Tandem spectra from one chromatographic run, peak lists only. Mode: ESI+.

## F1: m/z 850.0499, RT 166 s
807.9874 = 100
807.9238 = 42
850.0457 = 29
807.8590 = 21
431.1107 = 18
695.9570 = 18
675.9948 = 16
233.9164 = 16
161.0249 = 16
584.0122 = 13
291.0704 = 13
500.9994 = 13
543.9105 = 13
167.9386 = 13
543.9598 = 13
807.8076 = 13
245.9522 = 13
441.9037 = 13
807.6490 = 12
503.2942 = 12
255.0701 = 12
363.9220 = 12
368.9786 = 12
471.9581 = 11
581.9919 = 11
809.0121 = 11
848.2017 = 10
256.9630 = 10

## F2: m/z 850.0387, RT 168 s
808.0024 = 100
563.9821 = 11
808.9831 = 11
451.9589 = 11
675.9883 = 11
583.9398 = 10
807.8873 = 8
413.0120 = 8
546.1193 = 8
343.0915 = 8
258.9740 = 8
225.0923 = 7
543.8502 = 7
676.9551 = 7
265.1862 = 7
245.9408 = 7
695.1552 = 6
275.9134 = 6
272.1016 = 6
302.1237 = 6
432.9217 = 6
554.0154 = 6
655.9875 = 6
323.1375 = 5
525.2530 = 5
611.2101 = 5
676.9935 = 5
807.8447 = 5

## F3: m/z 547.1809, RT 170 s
337.1051 = 100
545.1826 = 33
459.3040 = 22
133.0754 = 16
345.1493 = 15
265.1633 = 13
459.2388 = 13
340.3397 = 13
279.0432 = 12
267.0210 = 11
383.1422 = 11
222.0771 = 11
309.1231 = 10
366.1094 = 10
167.0970 = 10
233.0766 = 10
338.1183 = 9
283.1556 = 9
331.0755 = 9
353.1960 = 9
337.1427 = 8
527.1799 = 8
385.1271 = 8
233.0083 = 8
242.9992 = 8
279.1392 = 8
372.2178 = 8
201.1052 = 7

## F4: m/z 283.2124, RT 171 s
283.2139 = 100
153.1380 = 15
113.0891 = 14
246.0907 = 13
201.1265 = 13
112.0790 = 12
266.2532 = 11
225.0387 = 10
183.0844 = 10
157.1238 = 10
173.1233 = 10
199.1771 = 10
187.1114 = 9
266.1223 = 4

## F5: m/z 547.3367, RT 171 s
337.1047 = 100
547.3409 = 78
338.1077 = 47
233.0367 = 32
353.2185 = 28
133.0871 = 28
545.1811 = 25
545.2187 = 23
177.0784 = 21
339.1101 = 21
545.1488 = 19
291.1198 = 18
293.1423 = 18
135.0073 = 18
181.0481 = 16
189.0271 = 16
349.1464 = 16
178.1012 = 15
338.1697 = 15
362.1767 = 15
133.0699 = 15
441.2537 = 14
354.1999 = 14
336.1114 = 14
338.0727 = 14
245.0456 = 13
221.0893 = 13
221.1430 = 13

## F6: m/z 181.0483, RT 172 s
181.0498 = 100
110.0369 = 42

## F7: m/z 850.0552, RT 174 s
808.0040 = 100
451.9431 = 18
675.9305 = 16
439.2169 = 15
231.1449 = 13
175.1042 = 13
807.8541 = 13
276.9736 = 12
239.1417 = 12
809.0291 = 11
655.9984 = 11
210.9263 = 10
271.9397 = 10
635.1893 = 10
216.9500 = 9
245.9452 = 9
320.8971 = 9
248.9160 = 9
695.9761 = 9
659.1954 = 9
344.0591 = 9
808.1948 = 9
808.9985 = 9
299.8823 = 8
388.9119 = 8
249.8828 = 8
411.2339 = 8
477.1157 = 8

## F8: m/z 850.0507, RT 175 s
807.9990 = 100
807.9209 = 69
850.0486 = 48
809.0120 = 41
543.9720 = 25
808.9614 = 22
370.1511 = 20
238.9315 = 20
810.0214 = 20
355.9601 = 19
299.9291 = 18
371.1166 = 18
583.9917 = 17
298.9317 = 16
727.1790 = 16
637.9669 = 15
788.0162 = 15
542.9473 = 15
518.1922 = 14
181.0443 = 14
339.9136 = 14
493.1432 = 14
675.9598 = 14
675.5743 = 13
360.9526 = 13
471.9512 = 13
333.0216 = 12
533.0695 = 12

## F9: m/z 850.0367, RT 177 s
807.9982 = 100
809.0100 = 26
850.0447 = 24
319.9404 = 20
563.9559 = 17
808.9672 = 15
267.0066 = 14
513.1547 = 14
369.9138 = 13
808.8796 = 12
676.9101 = 12
259.9362 = 12
282.1857 = 12
232.8930 = 11
243.1138 = 11
181.0524 = 10
564.9337 = 10
461.0023 = 10
669.3400 = 10
431.9709 = 10
259.0062 = 10
299.9332 = 10
388.9632 = 10
296.1291 = 9
590.2602 = 9
236.9604 = 9
257.0433 = 9
329.0556 = 9

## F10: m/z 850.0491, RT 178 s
807.9999 = 100
808.9987 = 20
850.0507 = 14
563.9625 = 11
543.9600 = 10
299.9286 = 9
675.9844 = 9
543.9987 = 8
583.9472 = 8
138.0676 = 8
320.9127 = 8
364.2170 = 7
232.9805 = 7
342.9322 = 7
451.0833 = 7
535.1337 = 7
319.9168 = 7
524.9380 = 7
397.1591 = 7
522.1725 = 7
328.9632 = 7
344.9603 = 7
390.1623 = 7
464.2706 = 7
573.1800 = 6
423.9390 = 6
339.9331 = 6
181.0497 = 6

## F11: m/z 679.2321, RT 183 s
365.1393 = 100
337.1056 = 68
366.1401 = 26
205.0848 = 7
259.1173 = 7
635.4605 = 7
367.1702 = 6
367.0912 = 6
246.2610 = 6
318.1143 = 6
367.1276 = 6
597.9432 = 6
261.0628 = 6
338.0849 = 6
416.1653 = 5
302.1775 = 5
307.1245 = 5
338.1192 = 5
409.1909 = 5
291.0040 = 5
325.0630 = 4
335.1195 = 4
259.0985 = 4
485.2102 = 4
265.1059 = 4
467.0564 = 4
242.0951 = 4
331.1060 = 4

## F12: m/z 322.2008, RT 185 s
304.1940 = 100
305.1926 = 49
191.1572 = 24
206.1108 = 22
95.0877 = 22
277.1979 = 22
187.1071 = 21
163.0352 = 20
293.1663 = 20
302.1508 = 19
276.1938 = 19
304.1325 = 18
208.1078 = 17
139.0337 = 17
228.1355 = 16
170.1048 = 15
213.0557 = 15
240.1807 = 14
303.1735 = 14
207.0757 = 13
261.1087 = 12
110.9143 = 12
123.0332 = 12
267.3270 = 11
235.0382 = 11
287.1379 = 9
243.7612 = 7

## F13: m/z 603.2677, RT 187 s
415.1662 = 100
416.1706 = 23
263.0749 = 22
245.0670 = 20
227.0584 = 18
255.0746 = 7
433.1793 = 7
181.0452 = 6
209.0415 = 5
173.0593 = 5
417.1725 = 4
211.1617 = 4
419.1182 = 4

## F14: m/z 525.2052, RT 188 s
337.1032 = 100
338.1116 = 27
295.1471 = 23
233.1011 = 22
267.1486 = 21
279.1623 = 18
337.0391 = 18
103.0394 = 17
211.0762 = 16
267.1178 = 15
376.2312 = 15
263.0632 = 15
477.1494 = 15
283.1396 = 14
261.0433 = 14
105.0347 = 14
248.1163 = 12
339.1053 = 12
343.0628 = 12
169.0748 = 12
243.0341 = 12
402.1834 = 12
506.2343 = 12
291.1220 = 11
355.0478 = 11
338.0618 = 11
286.1027 = 10
407.1360 = 10

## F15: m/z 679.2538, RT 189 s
365.1353 = 100
337.0968 = 36
366.1367 = 25
338.1138 = 8
366.0978 = 6
205.1598 = 5
281.1484 = 4
243.0890 = 4

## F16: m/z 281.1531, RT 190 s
187.1097 = 100
107.0520 = 88
133.0698 = 39
261.0894 = 22
147.0842 = 22
108.0363 = 14
161.0878 = 14
220.0886 = 13
108.0513 = 13
210.0777 = 13
159.0788 = 13
279.2072 = 12
175.1118 = 12
247.2371 = 11
177.0934 = 11
185.1594 = 11
165.0554 = 10
183.0766 = 10
188.1218 = 10
145.0706 = 10
167.0723 = 10
173.0976 = 9
263.1803 = 9
109.0665 = 8
279.0765 = 8
227.1388 = 6
223.1031 = 6

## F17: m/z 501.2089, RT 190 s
255.1266 = 100
292.1413 = 67
171.0423 = 66
255.1007 = 64
291.0959 = 63
163.1309 = 60
261.0911 = 53
145.1057 = 50
282.0847 = 50
358.1744 = 50
265.1218 = 48
285.2606 = 48
367.2444 = 48
202.1172 = 47
228.1528 = 47
392.1363 = 47
209.1239 = 44
433.1385 = 43
282.0172 = 41
484.2450 = 36
487.1123 = 36
315.1239 = 35
288.1775 = 34
175.0336 = 33
314.0593 = 33
483.3090 = 33
163.0371 = 32
233.0770 = 32

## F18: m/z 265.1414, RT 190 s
265.1394 = 100
229.1195 = 44
95.0830 = 38
234.1531 = 30
185.1287 = 29
263.1297 = 22
173.1013 = 22
189.0843 = 22
231.0960 = 21
233.0622 = 21
180.0027 = 21
190.0377 = 21
174.1210 = 20
207.0627 = 18
218.0756 = 15
111.0771 = 14

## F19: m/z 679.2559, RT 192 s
365.1328 = 100
337.0997 = 58
366.1314 = 21
338.1089 = 21
341.1578 = 9
366.0869 = 8
275.0834 = 7
364.9980 = 6
407.2128 = 5
433.0329 = 5
166.1195 = 4
635.3414 = 4

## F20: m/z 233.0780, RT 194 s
191.1425 = 100
160.9956 = 56
160.9781 = 49
215.1330 = 35
230.9508 = 26
189.1285 = 24

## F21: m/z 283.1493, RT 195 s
283.1470 = 100
265.2503 = 20
135.1190 = 20
247.1328 = 17
266.0593 = 12
261.0146 = 10
261.0730 = 10
185.1427 = 10
97.0955 = 9
237.1091 = 9
142.1238 = 9
153.1224 = 9
217.0347 = 9
182.0453 = 8
159.0749 = 8
281.2094 = 8
247.2494 = 8
265.1024 = 8
229.1240 = 7
157.1243 = 7
239.1870 = 7
268.1491 = 7
267.1624 = 7
279.7929 = 5
187.1200 = 5
249.0860 = 2

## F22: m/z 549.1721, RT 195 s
337.1039 = 100
338.1073 = 23
233.0805 = 18
235.0933 = 4
284.1640 = 4

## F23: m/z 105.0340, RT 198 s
105.0360 = 100
95.0517 = 4

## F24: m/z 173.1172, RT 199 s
173.1135 = 100
109.1005 = 37
155.1039 = 27
110.1071 = 17
138.0922 = 12

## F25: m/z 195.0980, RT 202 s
195.0954 = 100
91.0610 = 10
95.0827 = 9

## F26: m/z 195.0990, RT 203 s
195.0975 = 100
179.1457 = 8
159.1171 = 8
192.8116 = 8

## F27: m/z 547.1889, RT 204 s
337.1044 = 100
338.1096 = 27
233.0794 = 18
339.1054 = 7
336.1645 = 6
335.1893 = 5
199.9706 = 5
186.1139 = 5
517.4920 = 5
531.3068 = 5
303.0862 = 5
338.0580 = 5
453.1690 = 5
445.0548 = 4
234.0761 = 4
278.1112 = 4

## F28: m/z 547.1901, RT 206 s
337.1060 = 100
338.1010 = 36
335.1682 = 12
337.0079 = 12
233.0794 = 9
233.0558 = 6
237.0751 = 5
232.1099 = 5
194.1237 = 4
301.1092 = 4
300.6911 = 4

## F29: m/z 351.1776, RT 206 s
351.1807 = 100
97.0670 = 21
315.1830 = 21
183.1021 = 20
333.2373 = 19
349.1873 = 18
160.8970 = 17
235.0499 = 16
349.2292 = 16
129.0683 = 15
273.2423 = 15
161.0654 = 15
180.0742 = 15
349.1342 = 15
221.0713 = 14
289.1350 = 14
175.0376 = 13
189.1120 = 11
329.0827 = 11
253.1088 = 10
294.1451 = 8
235.0765 = 8
331.2008 = 8
222.0649 = 6

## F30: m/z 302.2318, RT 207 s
302.2287 = 100
144.1352 = 40
283.1468 = 28
227.1258 = 24
174.1121 = 22
121.0191 = 21
256.1044 = 21
104.9849 = 21
162.0978 = 20
122.0912 = 19
126.1176 = 19
145.1379 = 19
151.0686 = 18
267.1577 = 17
268.1769 = 17
214.0145 = 14
163.1184 = 13
166.1590 = 12
249.1719 = 12
284.1662 = 12
283.0857 = 12
247.1638 = 10

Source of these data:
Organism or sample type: Homo sapiens
MS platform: maXis
This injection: extract: 80% methanol; method: reverse phase C18, positive ESI, maXis II; material: skin swab; clinical group: deceased; treatment: decomposition of donor body outdoors
Title: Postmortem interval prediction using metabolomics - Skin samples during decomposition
